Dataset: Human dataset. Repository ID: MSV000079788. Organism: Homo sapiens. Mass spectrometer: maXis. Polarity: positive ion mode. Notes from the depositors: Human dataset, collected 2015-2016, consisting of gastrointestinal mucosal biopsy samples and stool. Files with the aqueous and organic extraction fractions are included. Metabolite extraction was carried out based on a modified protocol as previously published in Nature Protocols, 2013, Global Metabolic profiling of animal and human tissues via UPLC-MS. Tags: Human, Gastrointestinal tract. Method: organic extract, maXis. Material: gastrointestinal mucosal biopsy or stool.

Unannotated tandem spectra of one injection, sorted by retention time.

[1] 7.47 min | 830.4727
79.9707 = 39, 109.9563 = 39, 145.0858 = 39, 146.9662 = 157, 151.1331 = 45, 175.0597 = 45,
184.0560 = 999, 185.0571 = 61, 203.1192 = 46, 305.2578 = 46, 369.2995 = 47, 413.1860 = 40,
460.0708 = 37, 466.2650 = 38, 504.2996 = 58, 515.1819 = 52, 602.4896 = 37, 645.5181 = 50,
646.5474 = 42, 647.4250 = 989, 647.5051 = 107, 648.1658 = 39, 648.4291 = 269, 649.4345 = 114,
657.1435 = 40, 763.9851 = 41, 769.3787 = 38, 771.4064 = 749, 772.4114 = 347, 773.4085 = 169,
774.4184 = 46, 796.4672 = 63, 797.3665 = 38, 814.4853 = 75, 828.9508 = 40, 830.4741 = 819

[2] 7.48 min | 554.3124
98.9774 = 56, 106.0429 = 33, 109.0939 = 20, 155.0005 = 164, 173.0100 = 82, 295.2814 = 29,
369.3142 = 999, 370.3169 = 219, 371.3208 = 31, 382.3091 = 104, 383.3111 = 37, 449.2732 = 29

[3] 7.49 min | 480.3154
90.9397 = 22, 95.0771 = 30, 98.9773 = 27, 142.0169 = 21, 155.0005 = 94, 163.0152 = 25,
173.0096 = 40, 184.0655 = 52, 226.9601 = 21, 308.3120 = 999, 309.3168 = 213, 310.2901 = 77,
310.3197 = 24, 326.3225 = 264, 327.3240 = 88, 339.2671 = 40, 341.2841 = 280, 341.3393 = 24,
342.2917 = 69, 406.2822 = 88, 462.3048 = 111, 463.3087 = 28, 480.3137 = 75

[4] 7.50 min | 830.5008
124.9898 = 41, 127.1124 = 37, 146.9705 = 75, 184.0623 = 999, 184.0982 = 43, 185.0641 = 62,
186.0674 = 52, 203.0947 = 39, 292.1115 = 37, 294.2181 = 39, 315.1188 = 36, 324.1377 = 39,
341.2812 = 45, 369.3157 = 43, 370.3222 = 45, 482.1350 = 37, 485.7556 = 39, 505.3210 = 54,
506.3444 = 43, 515.2053 = 54, 534.3314 = 40, 552.2862 = 50, 583.2904 = 41, 645.5413 = 51,
647.4450 = 779, 647.5535 = 40, 648.4506 = 277, 649.4561 = 115, 665.5688 = 41, 771.4315 = 524,
772.4350 = 355, 772.5961 = 39, 773.4369 = 68, 815.5914 = 50, 828.4846 = 92, 830.4985 = 419

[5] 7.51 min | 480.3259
74.8824 = 30, 98.9807 = 59, 111.0899 = 29, 112.9930 = 40, 123.1112 = 42, 124.0109 = 30,
133.0792 = 36, 137.1266 = 51, 140.0647 = 35, 142.0240 = 36, 155.0027 = 57, 173.0146 = 36,
184.0666 = 31, 198.0448 = 45, 209.0113 = 30, 216.0546 = 52, 285.2739 = 51, 308.3192 = 999,
309.3224 = 331, 310.2972 = 151, 311.3005 = 42, 312.2990 = 31, 326.3285 = 220, 327.3301 = 89,
339.2719 = 32, 341.2921 = 544, 342.2956 = 80, 406.2936 = 139, 407.3012 = 54, 449.2127 = 32,
462.3144 = 139, 463.3313 = 37, 471.2187 = 30, 477.3409 = 32, 478.3187 = 50, 480.3273 = 151

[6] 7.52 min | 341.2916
104.1020 = 94, 107.0842 = 141, 109.0949 = 91, 110.0542 = 91, 121.1101 = 112, 122.0943 = 96,
123.0759 = 91, 135.0710 = 112, 136.9254 = 105, 137.0883 = 111, 140.0623 = 96, 149.0934 = 107,
151.1049 = 125, 153.0438 = 94, 163.1384 = 150, 165.1209 = 114, 166.0724 = 91, 174.9223 = 92,
178.0462 = 103, 184.0676 = 194, 191.1709 = 103, 196.9402 = 91, 197.0880 = 136, 211.0595 = 96,
225.0112 = 102, 229.0605 = 94, 265.2350 = 94, 281.2346 = 105, 283.2523 = 999, 284.2517 = 325,
285.2709 = 103, 298.2620 = 221, 310.8394 = 96, 312.8226 = 102, 321.2708 = 121, 341.2890 = 169

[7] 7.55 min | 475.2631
95.0798 = 30, 109.0953 = 26, 115.0053 = 15, 123.1149 = 22, 134.9761 = 278, 135.9805 = 15,
136.9271 = 16, 137.9512 = 15, 149.1256 = 16, 150.9440 = 16, 151.9495 = 15, 158.9729 = 16,
176.9836 = 37, 183.1541 = 23, 191.0015 = 19, 193.1460 = 16, 194.9735 = 20, 209.0107 = 176,
210.0144 = 16, 215.1136 = 20, 242.9383 = 15, 267.7148 = 18, 280.0600 = 16, 280.9415 = 16,
285.2692 = 44, 303.2837 = 16, 341.2910 = 461, 342.2963 = 132, 363.2690 = 17, 381.2812 = 66,
382.2854 = 26, 443.2363 = 45, 457.2536 = 63, 458.2443 = 24, 472.3210 = 16, 475.2629 = 999

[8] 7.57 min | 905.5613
112.9957 = 84, 169.0208 = 977, 170.0248 = 52, 184.0674 = 63, 187.0310 = 90, 267.2623 = 24,
341.2951 = 999, 342.2986 = 163, 343.3022 = 22, 435.2741 = 334, 436.2769 = 91, 437.2769 = 26

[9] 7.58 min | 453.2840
95.0810 = 28, 109.0966 = 24, 112.9961 = 603, 169.0210 = 999, 170.0245 = 52, 187.0297 = 67,
267.2606 = 22, 285.2716 = 24, 341.2954 = 923, 342.2985 = 195, 343.2998 = 26

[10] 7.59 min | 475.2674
96.0863 = 14, 97.0943 = 22, 109.0967 = 43, 114.0001 = 18, 115.0339 = 16, 117.0883 = 19,
123.1139 = 14, 133.0953 = 22, 134.9772 = 370, 136.9330 = 18, 139.8852 = 15, 152.9423 = 14,
176.9866 = 45, 184.0679 = 18, 184.0902 = 13, 191.0014 = 27, 192.9515 = 19, 193.0757 = 15,
193.1918 = 13, 209.0132 = 169, 267.2636 = 15, 285.2733 = 25, 297.0171 = 15, 303.2785 = 13,
341.2952 = 529, 342.2965 = 149, 343.3008 = 42, 381.2862 = 118, 382.2941 = 26, 402.3859 = 17,
421.6628 = 18, 443.2433 = 68, 444.2550 = 19, 457.2575 = 62, 473.3376 = 22, 475.2681 = 999

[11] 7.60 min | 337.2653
85.9371 = 142, 91.0513 = 232, 93.0657 = 266, 95.0814 = 828, 97.0612 = 210, 105.0672 = 513,
107.0824 = 478, 109.0975 = 460, 119.0826 = 350, 120.0885 = 190, 121.0977 = 230, 123.1115 = 318,
124.1181 = 220, 133.0967 = 422, 134.0971 = 262, 135.1158 = 132, 139.1066 = 137, 145.0961 = 366,
147.1122 = 466, 148.1174 = 169, 149.1280 = 169, 151.1066 = 166, 151.1431 = 283, 153.1318 = 127,
161.1282 = 554, 163.1412 = 176, 165.1192 = 137, 175.1409 = 420, 179.1371 = 207, 189.1600 = 135,
203.1725 = 195, 263.2327 = 193, 264.2271 = 173, 296.1408 = 134, 335.1924 = 134, 337.2644 = 999

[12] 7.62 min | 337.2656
91.0507 = 263, 93.0659 = 196, 95.0821 = 734, 97.0623 = 156, 103.0492 = 86, 105.0662 = 585,
106.0700 = 81, 107.0814 = 282, 109.0971 = 528, 110.0984 = 209, 111.0761 = 128, 119.0825 = 412,
120.0863 = 71, 121.0968 = 233, 122.0978 = 114, 123.1124 = 280, 124.1159 = 87, 133.0977 = 313,
135.1124 = 322, 137.0909 = 130, 137.1248 = 174, 145.0949 = 133, 147.1124 = 420, 148.1178 = 99,
149.1283 = 213, 151.1084 = 126, 151.1406 = 112, 161.1263 = 138, 163.1406 = 206, 175.1426 = 117,
176.1473 = 84, 189.1595 = 133, 193.1550 = 116, 245.2154 = 119, 263.2290 = 145, 337.2645 = 999

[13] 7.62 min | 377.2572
95.0815 = 76, 101.0212 = 80, 112.0252 = 119, 114.0213 = 87, 121.0956 = 78, 130.9970 = 351,
147.1133 = 105, 149.0094 = 121, 153.1193 = 103, 157.1050 = 98, 161.0788 = 70, 169.0254 = 81,
169.0590 = 80, 179.1771 = 70, 185.1257 = 68, 192.8410 = 68, 201.1601 = 152, 216.2129 = 72,
225.1061 = 70, 227.1746 = 72, 234.0477 = 90, 237.1842 = 70, 252.0491 = 74, 256.0824 = 76,
259.1132 = 73, 263.2314 = 105, 277.8246 = 70, 281.1777 = 80, 291.1947 = 70, 319.1861 = 203,
319.2360 = 70, 323.1758 = 88, 337.1956 = 308, 338.1987 = 205, 341.1862 = 78, 377.2557 = 999

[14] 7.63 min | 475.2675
51.0459 = 15, 97.0649 = 13, 107.0812 = 13, 109.0961 = 15, 118.0820 = 21, 120.0654 = 19,
123.1136 = 17, 133.0632 = 17, 134.9774 = 204, 136.9804 = 14, 137.1270 = 17, 153.0898 = 13,
169.1546 = 17, 176.9863 = 32, 184.0659 = 18, 209.0129 = 154, 213.0504 = 14, 267.2653 = 21,
285.2720 = 25, 301.1217 = 13, 314.8085 = 17, 337.2657 = 13, 341.2953 = 436, 342.2993 = 97,
343.3050 = 35, 355.1807 = 16, 364.2864 = 13, 381.2856 = 117, 382.2931 = 25, 443.2442 = 54,
444.2364 = 17, 455.3726 = 16, 457.2631 = 83, 458.2503 = 24, 472.7180 = 15, 475.2666 = 999

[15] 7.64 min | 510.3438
98.9818 = 27, 155.0060 = 57, 169.0210 = 54, 216.0570 = 37, 338.3329 = 201, 339.3345 = 38,
341.2950 = 77, 342.2998 = 21, 369.3269 = 999, 370.3304 = 245, 371.3308 = 32

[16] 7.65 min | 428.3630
85.0239 = 37, 86.0719 = 40, 107.0815 = 46, 111.1134 = 67, 123.0952 = 41, 124.9938 = 44,
129.0721 = 62, 132.9879 = 42, 133.0606 = 71, 137.1553 = 40, 144.0980 = 226, 147.0804 = 39,
150.9384 = 50, 153.9152 = 37, 163.0225 = 38, 181.1091 = 39, 183.0403 = 40, 184.0690 = 80,
210.9613 = 39, 224.9456 = 39, 249.2528 = 43, 253.0480 = 45, 255.0408 = 39, 256.0799 = 46,
267.2639 = 79, 267.3112 = 48, 277.2756 = 39, 285.2696 = 55, 304.2935 = 44, 311.2926 = 56,
316.2958 = 39, 344.1973 = 40, 369.2876 = 261, 370.2910 = 97, 371.2927 = 60, 428.3627 = 999

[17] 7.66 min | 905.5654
112.9968 = 93, 169.0215 = 999, 170.0243 = 57, 184.0683 = 145, 187.0323 = 112, 267.2614 = 32,
341.2965 = 872, 342.2994 = 233, 343.3014 = 24, 435.2752 = 345, 436.2791 = 72, 437.2802 = 31

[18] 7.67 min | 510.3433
95.0813 = 20, 98.9805 = 43, 112.9948 = 35, 155.0055 = 52, 169.0210 = 63, 173.0149 = 25,
184.0669 = 23, 216.0580 = 41, 338.3334 = 212, 339.3349 = 50, 341.2948 = 79, 369.3272 = 999,
370.3280 = 323, 371.3326 = 27, 449.2927 = 23

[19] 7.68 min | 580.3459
95.0814 = 26, 98.9798 = 84, 106.0465 = 48, 109.0968 = 42, 111.1138 = 24, 135.1105 = 20,
155.0058 = 225, 173.0158 = 145, 242.0415 = 23, 260.0481 = 25, 303.2968 = 21, 321.3070 = 100,
362.3288 = 27, 395.3418 = 999, 396.3450 = 382, 397.3469 = 46, 408.3365 = 188, 409.3392 = 47,
410.3453 = 35, 475.3070 = 46

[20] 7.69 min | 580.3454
95.0812 = 34, 98.9801 = 104, 106.0461 = 26, 109.0978 = 36, 121.0973 = 30, 123.1111 = 29,
135.1126 = 43, 137.1294 = 27, 149.1284 = 25, 155.0055 = 206, 173.0162 = 197, 260.0432 = 37,
303.2953 = 34, 321.3069 = 98, 322.3096 = 44, 362.3317 = 38, 377.3307 = 24, 395.3413 = 999,
396.3450 = 312, 397.3475 = 60, 408.3357 = 215, 409.3391 = 51, 475.3044 = 44

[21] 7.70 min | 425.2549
74.9262 = 112, 95.1009 = 80, 112.9967 = 183, 118.9142 = 110, 120.0985 = 113, 130.0831 = 100,
131.1008 = 79, 136.9246 = 128, 138.0480 = 89, 141.1339 = 98, 144.0975 = 101, 145.0992 = 94,
146.1798 = 86, 150.9395 = 123, 168.9518 = 267, 169.0199 = 124, 184.0655 = 275, 186.9618 = 243,
197.1208 = 117, 213.1258 = 128, 213.9304 = 78, 238.0697 = 80, 242.9918 = 146, 249.1447 = 87,
260.9980 = 82, 271.9551 = 108, 300.1012 = 76, 343.1776 = 116, 355.2106 = 86, 369.2885 = 237,
372.0657 = 76, 388.2220 = 80, 396.1618 = 89, 402.1544 = 79, 417.2983 = 82, 425.2541 = 999

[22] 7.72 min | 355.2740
91.0504 = 180, 93.0663 = 142, 95.0819 = 634, 97.0600 = 77, 105.0652 = 289, 107.0819 = 286,
109.0971 = 807, 110.1021 = 105, 111.0750 = 115, 119.0817 = 320, 121.0972 = 405, 123.1121 = 341,
125.0889 = 78, 133.0970 = 406, 134.1003 = 86, 135.1127 = 299, 137.1282 = 268, 147.1121 = 484,
148.1169 = 103, 149.1274 = 326, 151.1417 = 220, 161.1275 = 478, 163.1425 = 514, 164.1443 = 92,
165.1589 = 111, 175.1425 = 492, 177.1580 = 94, 179.1741 = 94, 181.1507 = 106, 189.1569 = 167,
203.1733 = 71, 245.2203 = 728, 246.2219 = 237, 263.2285 = 999, 264.2340 = 202, 337.2648 = 294

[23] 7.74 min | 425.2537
95.0852 = 367, 107.0482 = 343, 109.0960 = 349, 112.9932 = 573, 119.0377 = 497, 126.0944 = 349,
129.0738 = 408, 130.9960 = 372, 137.0919 = 408, 144.0988 = 733, 150.9422 = 508, 151.1417 = 372,
156.0700 = 573, 161.0231 = 337, 163.1437 = 396, 168.9538 = 999, 169.0181 = 497, 184.0643 = 579,
186.9652 = 431, 187.9259 = 396, 191.1138 = 331, 209.0736 = 337, 210.0434 = 402, 224.9815 = 420,
242.0052 = 319, 250.1557 = 343, 263.2246 = 325, 285.2718 = 526, 315.2667 = 337, 324.6531 = 325,
341.2895 = 343, 352.3053 = 337, 369.2890 = 798, 377.2031 = 331, 400.4895 = 497, 425.2542 = 337

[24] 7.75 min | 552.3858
104.1030 = 203, 124.9952 = 71, 166.0572 = 26, 184.0674 = 999, 185.0700 = 66, 258.1013 = 31,
337.1953 = 21, 369.3233 = 47, 534.3739 = 52, 552.3849 = 154

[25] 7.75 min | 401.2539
116.9515 = 75, 116.9816 = 73, 117.9511 = 77, 129.0621 = 110, 135.1065 = 74, 149.9889 = 82,
155.0078 = 145, 157.0993 = 73, 159.0060 = 74, 159.9624 = 76, 162.9427 = 84, 167.0792 = 82,
172.0983 = 92, 173.1298 = 73, 181.0223 = 134, 184.0677 = 119, 198.0085 = 76, 206.1157 = 98,
207.0717 = 88, 211.1158 = 85, 212.9073 = 91, 215.9870 = 76, 255.0994 = 74, 268.1518 = 88,
295.1914 = 77, 313.1939 = 77, 321.1999 = 165, 327.4014 = 76, 339.2017 = 94, 343.1878 = 110,
350.0395 = 81, 352.3565 = 84, 363.2790 = 74, 371.2825 = 81, 399.2935 = 108, 401.2520 = 999

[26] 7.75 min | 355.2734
91.0504 = 245, 95.0812 = 468, 96.0862 = 118, 97.0620 = 108, 97.0977 = 152, 105.0663 = 379,
107.0815 = 553, 109.0972 = 929, 117.0698 = 117, 119.0814 = 570, 121.0973 = 571, 123.1118 = 438,
133.0961 = 431, 134.1019 = 133, 135.1102 = 367, 137.1265 = 265, 139.1111 = 123, 147.1132 = 444,
148.1149 = 138, 149.1275 = 322, 151.1437 = 282, 161.1274 = 548, 163.1414 = 324, 165.1588 = 118,
175.1410 = 723, 179.1373 = 108, 179.1730 = 109, 189.1578 = 320, 193.1554 = 166, 203.1728 = 190,
245.2174 = 526, 246.2218 = 139, 263.2276 = 999, 264.2296 = 222, 297.2668 = 162, 337.2643 = 275

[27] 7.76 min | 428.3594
93.0645 = 119, 98.9675 = 69, 109.0951 = 111, 119.0840 = 77, 124.9960 = 101, 144.0969 = 163,
162.9427 = 83, 166.0607 = 65, 167.0335 = 68, 168.1317 = 70, 170.0227 = 70, 181.0410 = 85,
184.0659 = 68, 193.1908 = 70, 207.0631 = 72, 216.0776 = 67, 227.0178 = 102, 241.0622 = 69,
266.1245 = 74, 267.2616 = 110, 277.1335 = 65, 283.1631 = 73, 307.1517 = 65, 312.1992 = 74,
316.0887 = 70, 331.2105 = 76, 337.1844 = 103, 350.0878 = 82, 359.1582 = 105, 369.2896 = 147,
369.3219 = 80, 370.2907 = 109, 417.2966 = 88, 418.3002 = 77, 426.2516 = 69, 428.3601 = 999

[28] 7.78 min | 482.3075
111.1165 = 65, 113.1541 = 69, 125.0024 = 72, 127.0733 = 86, 140.0655 = 76, 141.9892 = 58,
142.0224 = 55, 155.0058 = 133, 159.1210 = 63, 168.0334 = 67, 171.0954 = 58, 181.0308 = 68,
189.9961 = 72, 215.9924 = 62, 229.0344 = 57, 251.0293 = 63, 281.2392 = 56, 294.1683 = 69,
294.3081 = 56, 295.0383 = 59, 295.1970 = 73, 306.9804 = 58, 309.3307 = 60, 310.2972 = 218,
311.3040 = 93, 322.3634 = 65, 339.2902 = 58, 340.7702 = 56, 341.2918 = 999, 341.3427 = 67,
342.2960 = 140, 367.2953 = 75, 383.3210 = 89, 427.7554 = 71, 441.2833 = 68, 445.0074 = 62

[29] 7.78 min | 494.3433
69.0443 = 72, 95.0821 = 138, 104.1018 = 164, 123.0389 = 85, 124.9956 = 318, 129.0664 = 84,
140.0627 = 189, 155.0057 = 89, 156.9557 = 70, 166.0552 = 96, 173.0118 = 83, 184.0672 = 999,
185.0650 = 117, 227.0533 = 76, 227.1881 = 105, 258.0995 = 121, 259.2363 = 71, 266.9193 = 82,
268.8776 = 71, 297.2858 = 78, 303.1718 = 88, 313.2650 = 187, 322.3351 = 931, 323.3351 = 398,
340.3464 = 283, 347.1107 = 72, 357.2192 = 84, 367.3091 = 76, 369.7780 = 74, 438.2779 = 97,
447.1989 = 89, 452.0925 = 96, 466.2073 = 75, 476.3345 = 95, 479.2560 = 101, 491.3199 = 72

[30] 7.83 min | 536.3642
95.0804 = 36, 98.9807 = 35, 101.0965 = 22, 107.0831 = 37, 109.0984 = 44, 121.0979 = 30,
124.0115 = 21, 133.0982 = 30, 135.1122 = 30, 137.1312 = 40, 142.0238 = 26, 151.1479 = 25,
155.0095 = 60, 159.0815 = 25, 168.9552 = 25, 173.0190 = 73, 184.0718 = 25, 196.1451 = 22,
198.0513 = 33, 216.0607 = 70, 227.0825 = 25, 264.2614 = 23, 279.2259 = 24, 283.2115 = 24,
321.3119 = 58, 322.3200 = 23, 364.3515 = 205, 365.3580 = 67, 366.3384 = 37, 395.3455 = 999,
396.3481 = 351, 397.3537 = 38, 475.3139 = 22, 518.3569 = 21, 533.4190 = 32, 536.3612 = 27

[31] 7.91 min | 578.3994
97.0952 = 21, 98.9788 = 32, 104.1027 = 238, 105.1059 = 31, 124.9956 = 55, 155.0061 = 27,
184.0673 = 999, 185.0703 = 52, 258.1018 = 46, 267.1583 = 29, 285.1650 = 31, 395.3378 = 149,
396.3452 = 40, 408.3322 = 54, 560.3895 = 60, 561.3838 = 42, 578.3987 = 260

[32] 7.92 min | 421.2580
47.9525 = 39, 70.0541 = 37, 76.0711 = 35, 95.0828 = 45, 98.9798 = 332, 107.0849 = 44,
109.0963 = 69, 111.0477 = 44, 111.1169 = 46, 119.0266 = 41, 123.1165 = 48, 124.9948 = 90,
133.0948 = 53, 135.0766 = 39, 135.1159 = 45, 136.9334 = 50, 145.0902 = 34, 147.0723 = 39,
149.1284 = 41, 155.0050 = 999, 156.0068 = 37, 169.1540 = 40, 184.0691 = 110, 187.1415 = 38,
197.1537 = 35, 201.1537 = 36, 205.0212 = 41, 212.0643 = 51, 266.2772 = 35, 281.9204 = 37,
313.1887 = 52, 314.8285 = 38, 318.9721 = 44, 321.2039 = 37, 325.1898 = 37, 355.1982 = 47

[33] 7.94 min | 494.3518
142.0234 = 27, 155.0064 = 59, 184.0698 = 64, 322.3411 = 999, 323.3438 = 312, 324.3461 = 27,
340.3507 = 263, 341.3551 = 69, 420.3169 = 64, 421.3171 = 24, 476.3401 = 88, 477.3440 = 32,
494.3511 = 137

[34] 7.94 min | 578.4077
104.1041 = 210, 105.1096 = 22, 111.0429 = 33, 121.1027 = 23, 124.9979 = 45, 133.0608 = 21,
155.0067 = 47, 156.1362 = 34, 166.0616 = 27, 183.8061 = 29, 184.0693 = 999, 185.0737 = 48,
258.1045 = 32, 339.2099 = 24, 395.3432 = 70, 560.3905 = 54, 561.3926 = 29, 578.4059 = 220

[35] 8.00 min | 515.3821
112.0246 = 999, 113.0280 = 77, 118.9924 = 71, 121.0275 = 80, 129.0154 = 78, 130.9957 = 228,
132.0060 = 85, 149.0072 = 113, 151.1457 = 84, 155.0018 = 72, 169.0198 = 72, 176.9885 = 136,
191.0455 = 89, 194.1193 = 126, 223.0428 = 552, 224.0457 = 98, 231.1381 = 612, 233.1333 = 74,
240.1261 = 82, 251.0467 = 104, 271.9750 = 76, 295.1852 = 260, 313.1973 = 168, 313.2667 = 98,
322.7389 = 88, 331.2040 = 273, 341.2705 = 94, 341.3030 = 78, 350.2446 = 311, 350.7506 = 106,
387.2302 = 150, 388.2319 = 202, 407.1970 = 74, 453.4068 = 81, 473.2873 = 393, 474.2909 = 144

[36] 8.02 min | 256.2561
95.0814 = 101, 98.9586 = 159, 106.9601 = 111, 115.9566 = 184, 116.1007 = 147, 116.9640 = 164,
117.9517 = 122, 126.9709 = 120, 127.9575 = 103, 133.0928 = 124, 136.9477 = 101, 140.9667 = 134,
143.9841 = 129, 145.9592 = 154, 146.0763 = 140, 146.9552 = 223, 147.9659 = 115, 148.9697 = 391,
151.9333 = 136, 153.1240 = 104, 157.9705 = 212, 158.1485 = 249, 158.9777 = 159, 159.0015 = 104,
159.9679 = 120, 160.9711 = 242, 163.9829 = 101, 164.9871 = 117, 166.9780 = 110, 171.9762 = 113,
187.9796 = 308, 189.9935 = 246, 191.9904 = 157, 195.1319 = 117, 212.0445 = 136, 256.2573 = 999

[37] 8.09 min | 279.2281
62.0162 = 64, 91.0514 = 60, 93.0666 = 100, 95.0851 = 113, 96.0866 = 68, 105.0673 = 162,
107.0826 = 181, 108.0848 = 115, 109.0971 = 278, 115.0526 = 68, 117.0684 = 65, 118.9615 = 69,
119.0827 = 228, 121.0628 = 69, 121.0974 = 212, 122.0710 = 64, 128.1043 = 60, 131.0826 = 134,
135.0744 = 66, 135.1146 = 235, 136.1206 = 70, 147.1174 = 125, 149.0206 = 999, 150.0212 = 95,
150.9816 = 80, 153.1534 = 77, 166.1355 = 66, 173.1308 = 86, 177.1531 = 72, 180.1468 = 66,
182.9187 = 62, 191.8760 = 88, 193.9107 = 98, 205.1492 = 75, 209.1487 = 72, 223.0977 = 66

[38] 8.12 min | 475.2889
126.1006 = 32, 135.9187 = 23, 147.1142 = 37, 148.1203 = 56, 150.9936 = 29, 152.9834 = 35,
158.9902 = 37, 169.1196 = 25, 179.0181 = 32, 184.0439 = 22, 185.0144 = 25, 194.9746 = 27,
209.9339 = 25, 229.0778 = 25, 250.7506 = 23, 251.0430 = 932, 251.1190 = 53, 252.0468 = 110,
253.0505 = 33, 269.0573 = 41, 295.8297 = 24, 307.1049 = 999, 308.1067 = 170, 309.1096 = 39,
314.2791 = 38, 325.1186 = 25, 336.7667 = 24, 363.1662 = 863, 363.2325 = 44, 364.0426 = 23,
364.1677 = 137, 365.1723 = 66, 382.0789 = 23, 419.2273 = 74, 420.2370 = 35, 439.3187 = 24

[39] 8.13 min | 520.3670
95.0820 = 32, 96.0849 = 44, 98.9790 = 38, 102.0480 = 26, 104.1040 = 64, 111.1144 = 26,
155.0080 = 203, 184.0691 = 246, 202.0827 = 26, 234.1479 = 25, 250.2399 = 26, 305.3132 = 33,
307.1164 = 34, 312.2606 = 25, 313.2041 = 60, 313.2687 = 53, 320.3241 = 39, 321.2818 = 38,
329.1767 = 67, 345.8976 = 34, 348.3573 = 999, 349.3612 = 302, 350.3630 = 29, 361.3383 = 25,
364.1628 = 47, 366.3677 = 350, 367.3721 = 111, 367.4264 = 26, 383.3446 = 101, 402.2168 = 33,
446.2116 = 25, 446.3322 = 83, 463.3363 = 26, 502.3549 = 91, 503.3552 = 37, 520.3666 = 203

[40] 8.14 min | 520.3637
95.0814 = 26, 98.0932 = 29, 98.9802 = 31, 142.0213 = 27, 155.0082 = 80, 173.0148 = 39,
184.0677 = 144, 250.2420 = 20, 280.2995 = 24, 295.1984 = 20, 307.0971 = 21, 348.3539 = 999,
349.3573 = 274, 350.3561 = 46, 366.3654 = 354, 367.3680 = 52, 383.3402 = 72, 446.3286 = 66,
447.3265 = 27, 459.2351 = 37, 478.3243 = 29, 502.3528 = 144, 503.3589 = 27, 520.3635 = 228
